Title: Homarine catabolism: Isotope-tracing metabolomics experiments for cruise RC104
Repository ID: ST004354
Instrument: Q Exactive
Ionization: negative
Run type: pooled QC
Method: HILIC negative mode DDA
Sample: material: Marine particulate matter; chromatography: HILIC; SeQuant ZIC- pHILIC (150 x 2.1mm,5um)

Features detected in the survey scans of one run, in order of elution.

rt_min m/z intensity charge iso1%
0.06 96.934 6.4e4 - -
0.06 143.915 3.8e4 - -
0.08 114.901 3.7e4 - -
0.10 61.017 5.9e4 - -
0.10 212.133 3.4e4 - -
0.12 82.953 9.3e4 - -
0.15 312.011 2.1e4 - -
0.17 212.110 1.2e4 - -
0.19 95.984 1.6e4 - -
0.21 61.014 1.7e4 - -
0.24 61.017 7.7e4 - -
0.28 96.934 3.3e4 - -
0.32 157.011 1.2e4 - -
0.34 61.014 2.4e4 - -
0.34 61.003 1.4e4 - -
0.37 61.036 3.8e4 - -
0.37 212.362 1.4e4 - -
0.37 167.952 1.2e4 - -
0.39 61.017 6.0e4 - -
0.39 172.957 1.3e4 - -
0.43 61.026 1.9e4 - -
0.46 107.043 9.7e4 - -
0.46 131.035 7.0e4 - -
0.46 171.067 6.7e4 - -
0.46 186.078 4.5e4 - -
0.46 162.078 3.2e4 - -
0.46 216.088 2.2e4 - -
0.46 187.062 2.2e4 - -
0.46 172.062 2.2e4 - -
0.46 89.013 1.9e4 - -
0.46 94.992 1.8e4 - -
0.46 262.907 1.3e4 - -
0.46 190.073 1.2e4 - -
0.48 157.051 4.8e4 - -
0.50 61.115 8.4e4 - -
0.52 61.017 8.9e4 - -
0.52 440.860 1.6e4 - -
0.54 184.007 1.4e4 - -
0.54 143.070 1.2e4 - -
0.59 84.044 1.4e4 - -
0.61 95.984 1.9e4 - -
0.63 95.024 4.5e4 - -
0.63 212.132 3.9e4 - -
0.63 84.019 2.1e4 - -
0.66 135.030 1.3e4 - -
0.68 164.082 1.5e4 - -
0.68 84.027 1.4e4 - -
0.68 120.019 1.4e4 - -
0.70 61.000 9.6e4 - -
0.70 61.017 7.2e4 - -
0.70 310.878 3.7e4 - -
0.74 80.010 7.7e4 - -
0.74 244.906 5.0e4 - -
0.74 61.019 3.2e4 - -
0.74 416.842 2.6e4 - -
0.74 211.912 1.9e4 - -
0.76 61.017 5.8e4 - -
0.76 178.933 1.8e4 - -
0.81 121.028 2.4e4 - -
0.83 212.016 3.3e4 - -
0.83 96.987 1.2e4 - -
0.86 88.039 2.8e4 - -
0.88 160.948 2.1e4 - -
0.88 211.067 1.3e4 - -
0.90 350.870 2.9e4 - -
0.90 92.032 1.6e4 - -
0.93 294.903 8.9e4 - -
0.93 61.002 2.0e4 - -
0.93 156.995 1.3e4 - -
0.94 211.280 5.0e4 - -
0.94 61.036 2.2e4 - -
0.94 145.970 1.5e4 - -
0.97 130.040 9.4e4 - -
0.97 150.066 6.3e4 - -
0.97 118.040 6.3e4 - -
0.97 186.078 5.2e4 - -
0.97 162.066 4.0e4 - -
0.97 107.037 2.3e4 - -
0.97 160.051 2.1e4 - -
0.97 89.013 2.0e4 - -
0.97 172.062 1.7e4 - -
0.97 183.067 1.6e4 - -
0.97 164.046 1.3e4 - -
0.99 222.157 1.4e4 - -
1.01 273.917 1.6e4 - -
1.04 175.062 3.2e4 - -
1.04 156.056 1.9e4 - -
1.04 162.078 1.5e4 - -
1.06 355.187 1.4e4 - -
1.06 157.086 1.4e4 - -
1.08 334.896 5.9e4 - -
1.08 61.020 1.4e4 - -
1.10 400.868 4.5e4 - -
1.10 262.907 1.4e4 - -
1.13 121.028 2.7e4 - -
1.13 268.924 1.9e4 - -
1.15 144.974 6.4e4 - -
1.15 180.957 2.2e4 - -
1.15 212.123 1.7e4 - -
1.17 61.017 5.6e4 - -
1.17 160.014 1.3e4 - -
1.19 166.957 7.2e4 - -
1.19 211.281 4.4e4 - -
1.19 134.864 1.8e4 - -
1.19 124.000 1.7e4 - -
1.19 133.944 1.3e4 - -
1.21 377.983 1.6e4 - -
1.24 105.935 4.1e4 - -
1.24 101.980 2.0e4 - -
1.24 84.019 1.3e4 - -
1.26 123.901 5.9e4 - -
1.26 236.124 1.7e4 - -
1.26 156.996 1.5e4 - -
1.26 337.330 1.3e4 - -
1.26 116.899 1.2e4 - -
1.28 121.028 2.0e4 - -
1.30 479.070 1.5e4 - -
1.33 61.036 3.6e4 - -
1.35 141.000 8.3e4 - -
1.35 365.060 5.9e4 - -
1.35 132.867 2.7e4 - -
1.35 69.008 1.9e4 - -
1.35 415.057 1.8e4 - -
1.35 74.023 1.7e4 - -
1.35 152.046 1.7e4 - -
1.35 172.957 1.6e4 - -
1.35 110.043 1.4e4 - -
1.37 351.045 1.1e5 - -
1.37 133.051 7.1e4 - -
1.37 315.064 6.3e4 - -
1.37 124.050 5.5e4 - -
1.37 150.066 5.3e4 - -
1.37 122.035 5.0e4 - -
1.37 108.019 3.6e4 - -
1.37 66.008 3.6e4 - -
1.37 134.071 2.8e4 - -
1.37 137.035 2.6e4 - -
1.37 429.073 2.5e4 - -
1.37 172.062 2.3e4 - -
1.37 165.040 1.7e4 - -
1.37 362.970 1.6e4 - -
1.37 138.030 1.5e4 - -
1.37 140.045 1.4e4 - -
1.37 184.062 1.2e4 - -
1.40 379.076 2.7e4 - -
1.40 445.211 2.5e4 - -
1.40 127.050 1.7e4 - -
1.40 108.038 1.4e4 - -
1.40 160.062 1.3e4 - -
1.42 61.017 7.0e4 - -
1.42 287.032 5.9e4 - -
1.42 212.017 4.3e4 - -
1.44 387.169 4.5e4 - -
1.44 353.010 1.9e4 - -
1.44 331.059 1.8e4 - -
1.44 170.996 1.3e4 - -
1.44 315.196 1.3e4 - -
1.46 237.035 9.9e4 - -
1.46 317.212 5.9e4 - -
1.46 236.096 2.9e4 - -
1.46 125.898 1.9e4 - -
1.46 133.059 1.4e4 - -
1.46 162.078 1.4e4 - -
1.46 352.048 1.3e4 - -
1.49 247.170 7.1e4 1 21
1.49 287.165 2.5e4 - -
1.49 61.014 2.4e4 - -
1.49 104.024 1.4e4 - -
1.49 323.223 1.3e4 - -
1.51 157.051 5.4e4 - -
1.51 197.154 1.8e4 - -
1.51 150.030 1.7e4 - -
1.51 95.984 1.5e4 - -
1.51 135.030 1.4e4 - -
1.54 291.197 8.9e4 1 26
1.54 331.192 5.4e4 1 26
1.54 267.196 5.0e4 - -
1.54 211.281 4.3e4 - -
1.54 329.128 3.9e4 - -
1.54 127.896 1.5e4 - -
1.54 318.215 1.3e4 - -
1.56 199.170 7.5e4 - -
1.56 261.150 4.2e4 - -
1.56 162.981 4.1e4 - -
1.56 61.998 3.3e4 - -
1.56 125.899 2.1e4 - -
1.56 207.066 1.9e4 - -
1.56 203.013 1.5e4 - -
1.56 147.019 1.3e4 - -
1.58 305.176 8.4e4 - -
1.58 307.191 7.4e4 - -
1.58 61.017 4.5e4 - -
1.58 269.212 3.9e4 - -
1.58 359.223 2.6e4 - -
1.58 119.010 2.1e4 - -
1.58 350.205 1.7e4 - -
1.58 118.991 1.7e4 - -
1.58 212.124 1.3e4 - -
1.58 269.139 1.3e4 - -
1.60 265.181 4.6e4 - -
